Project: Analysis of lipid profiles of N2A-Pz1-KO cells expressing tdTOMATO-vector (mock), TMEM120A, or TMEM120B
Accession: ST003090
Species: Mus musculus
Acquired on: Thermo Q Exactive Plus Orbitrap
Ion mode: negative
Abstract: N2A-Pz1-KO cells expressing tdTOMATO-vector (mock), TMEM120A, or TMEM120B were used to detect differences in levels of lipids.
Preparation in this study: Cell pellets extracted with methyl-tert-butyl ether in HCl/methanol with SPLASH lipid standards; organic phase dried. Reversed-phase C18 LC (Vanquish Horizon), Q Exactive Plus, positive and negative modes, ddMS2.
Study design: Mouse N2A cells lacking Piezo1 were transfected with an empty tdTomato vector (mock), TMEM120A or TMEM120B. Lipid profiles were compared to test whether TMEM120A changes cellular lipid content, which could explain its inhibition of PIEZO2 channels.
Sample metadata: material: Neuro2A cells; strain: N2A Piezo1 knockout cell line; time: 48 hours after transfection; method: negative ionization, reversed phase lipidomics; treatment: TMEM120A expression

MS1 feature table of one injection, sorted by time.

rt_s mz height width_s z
904 660.5418 6.7e4 10 -
904 595.5416 5.4e4 41 -
904 327.1803 5.0e4 155 -
904 688.6116 4.7e4 8 -
904 957.7400 3.7e5 15 -
904 906.6756 2.0e5 14 -
904 692.6576 2.0e5 11 1
904 645.5614 1.8e5 10 1
904 488.8946 1.7e5 408 -
904 739.6097 1.3e5 24 -
904 982.7519 6.7e4 17 -
904 661.5349 6.3e4 10 -
904 728.5605 6.0e4 12 -
904 1038.7377 5.2e4 9 -
904 752.6799 5.2e4 9 -
904 716.5691 5.1e4 8 -
905 240.9834 3.2e5 227 -
905 430.8707 1.9e5 430 -
905 641.5728 1.7e5 11 -
905 688.5549 7.4e4 11 -
905 878.6671 6.1e4 9 -
905 624.9193 6.1e4 420 -
905 980.7357 5.3e4 17 -
905 664.6247 5.3e4 12 -
905 659.5386 1.4e5 11 -
905 723.6713 1.2e5 11 -
905 703.5893 5.9e4 10 -
905 560.4742 5.8e4 10 -
905 959.7115 5.5e4 12 -
905 316.9075 4.8e4 115 -
906 714.4995 1.7e5 19 -
906 801.8088 1.0e5 10 -
906 1149.3462 8.3e4 11 -
906 293.1792 6.7e4 91 -
906 682.6814 5.9e4 10 -
907 459.3266 1.9e5 473 -
907 686.5590 1.2e5 10 -
907 897.6853 1.2e5 11 1
907 667.6606 7.9e4 7 -
907 618.5320 7.8e4 12 -
907 619.5250 6.2e4 7 -
907 780.7108 5.6e4 11 -
907 701.5137 4.8e4 24 -
908 722.6676 2.2e5 10 -
908 561.5616 1.7e5 13 -
908 426.8766 1.3e5 350 -
908 559.4709 1.2e5 9 -
908 701.4948 1.1e5 16 -
908 547.5455 8.3e4 12 -
908 727.6101 6.1e4 8 -
908 637.6251 3.7e5 16 1
908 681.6781 1.0e5 11 -
908 642.5761 8.9e4 10 -
908 739.5106 5.6e4 12 -
908 788.6563 5.0e4 11 -
909 712.5744 1.2e5 11 -
909 513.4440 9.4e4 7 -
909 771.6169 9.3e4 10 1
909 540.4630 8.2e4 6 -
909 644.5472 7.2e4 9 -
909 802.8122 6.8e4 9 -
909 640.5999 4.9e4 8 -
909 665.6566 4.7e4 11 -
909 741.6256 4.0e5 25 -
909 563.5772 3.6e5 13 1
909 617.5286 1.7e5 11 -
909 727.0048 1.5e5 16 -
909 715.0037 8.4e4 20 2
909 918.7186 5.5e4 15 1
909 738.5896 5.2e4 10 -
910 623.9175 2.0e5 447 -
910 259.9992 1.7e5 483 -
910 814.6715 1.2e5 12 1
910 701.9975 8.9e4 16 -
910 890.7252 3.5e5 15 1
910 576.5805 1.5e5 13 -
910 562.5651 7.9e4 13 -
911 916.7401 2.2e5 16 1
911 727.5097 1.4e5 13 2
911 643.5439 1.3e5 11 -
911 856.6834 1.1e5 12 -
911 944.7373 9.8e4 16 1
911 460.3299 8.0e4 173 -
911 710.6696 6.6e4 7 -
911 693.6051 5.8e4 11 -
911 318.9045 5.4e4 277 -
911 798.7212 5.3e4 8 -
911 622.6146 3.8e5 10 -
911 427.0537 7.2e4 42 -
911 613.5812 7.1e4 9 -
912 575.5771 3.7e5 12 -
912 651.6408 3.2e5 10 1
912 667.5879 1.9e5 11 1
912 762.6364 4.8e4 8 -
912 343.2852 5.5e4 27 -
913 1157.6244 1.8e5 9 -
913 257.2398 1.1e5 12 -
913 1160.5989 5.4e4 10 1
913 529.4985 5.3e4 11 -
913 652.6248 1.9e5 10 1
913 834.6611 5.9e4 20 -
914 678.6421 2.9e5 11 1
914 934.7412 1.1e5 15 -
914 723.6153 7.2e4 8 -
914 694.6732 6.4e4 9 -
914 768.7113 5.2e4 13 1
914 1014.7378 4.9e4 15 -
915 736.6832 3.0e5 11 1
915 1158.6279 9.5e4 11 -
915 739.6574 6.2e4 10 1
915 285.9996 5.7e4 146 -
915 808.7418 5.0e4 8 -
915 326.1875 1.5e5 435 -
915 857.6871 5.2e4 13 -
915 1041.7573 5.1e4 17 -
915 936.7079 4.7e4 13 -
916 933.7384 3.0e5 15 -
916 491.4831 1.4e5 12 1
916 873.6856 6.9e4 11 1
916 771.5889 6.2e4 9 -
916 857.6492 5.1e4 12 -
917 591.6084 2.2e5 19 1
917 1040.7539 7.6e4 16 -
917 298.1562 7.1e4 242 -
917 1020.7668 8.9e4 16 -
917 994.7502 4.7e4 19 -
918 728.5149 5.1e4 19 -
918 779.6022 4.7e4 13 -
918 899.7013 7.6e4 12 1
918 773.6320 5.1e4 12 -
919 984.7676 2.9e5 17 1
919 782.7268 8.1e4 13 1
919 962.7340 6.3e4 26 -
919 772.5896 5.1e4 24 -
919 714.5892 9.6e4 10 -
919 687.5711 9.6e4 9 -
919 843.8576 6.8e4 12 -
919 797.6891 5.0e4 8 -
920 738.6998 7.0e4 9 1
920 1021.7701 5.3e4 17 -
921 713.5852 1.2e5 8 -
921 669.6038 1.1e5 9 1
921 799.6477 8.0e4 11 1
922 961.7270 1.2e5 15 -
922 695.6210 1.2e5 12 -
922 935.7090 1.1e5 12 -
922 289.0305 6.6e4 250 -
922 263.0716 4.7e4 91 -
922 740.6051 1.2e5 10 1
923 763.6483 4.1e5 11 1
923 587.5019 1.5e5 11 1
923 651.6044 5.1e4 11 -
923 541.4752 1.2e5 9 -
923 257.2398 1.1e5 7 -
923 568.4948 6.8e4 10 1
923 696.6245 5.7e4 11 -
923 709.7091 5.5e4 13 -
923 589.5928 5.4e4 21 -
923 739.6014 5.0e4 9 -
924 672.5782 6.3e4 10 -
924 919.7596 5.0e4 19 -
924 479.4832 2.6e5 11 1
924 671.5750 9.0e4 12 -
924 627.5359 6.3e4 10 -
925 531.5143 3.0e5 11 1
925 723.7246 8.3e4 12 1
925 389.2908 6.2e4 23 -
926 918.7562 1.1e5 15 -
926 542.4787 5.9e4 11 -
927 653.6197 6.0e4 10 1
927 796.7422 4.9e4 12 1
927 603.6082 1.2e5 15 1
927 680.6576 1.2e5 10 -
927 764.7162 5.9e4 9 -
927 790.7316 5.5e4 8 1
928 290.9688 1.2e5 92 -
928 617.6245 2.1e5 12 1
929 605.6240 2.8e5 15 1
929 816.7469 1.4e5 10 1
929 340.2031 1.1e5 433 -
929 901.7167 1.1e5 12 1
929 751.6486 7.9e4 11 -
929 681.6613 7.4e4 8 -
929 944.7734 5.2e4 18 -
929 519.5144 4.8e4 10 -
930 725.6311 6.9e4 12 -
931 963.7430 6.0e4 12 -
931 257.2398 1.1e5 5 -
932 986.7833 4.0e5 18 1
932 802.6664 6.4e4 8 -
932 766.7317 7.0e4 10 1
933 715.6021 1.5e5 11 1
933 810.7577 6.9e4 10 -
934 961.7718 1.1e5 16 -
935 1012.7983 2.1e5 17 1
935 742.6206 1.5e5 10 1
935 741.6169 1.1e5 9 -
935 989.7578 7.4e4 17 -
936 633.6556 1.5e5 21 1
936 801.6633 9.7e4 9 -
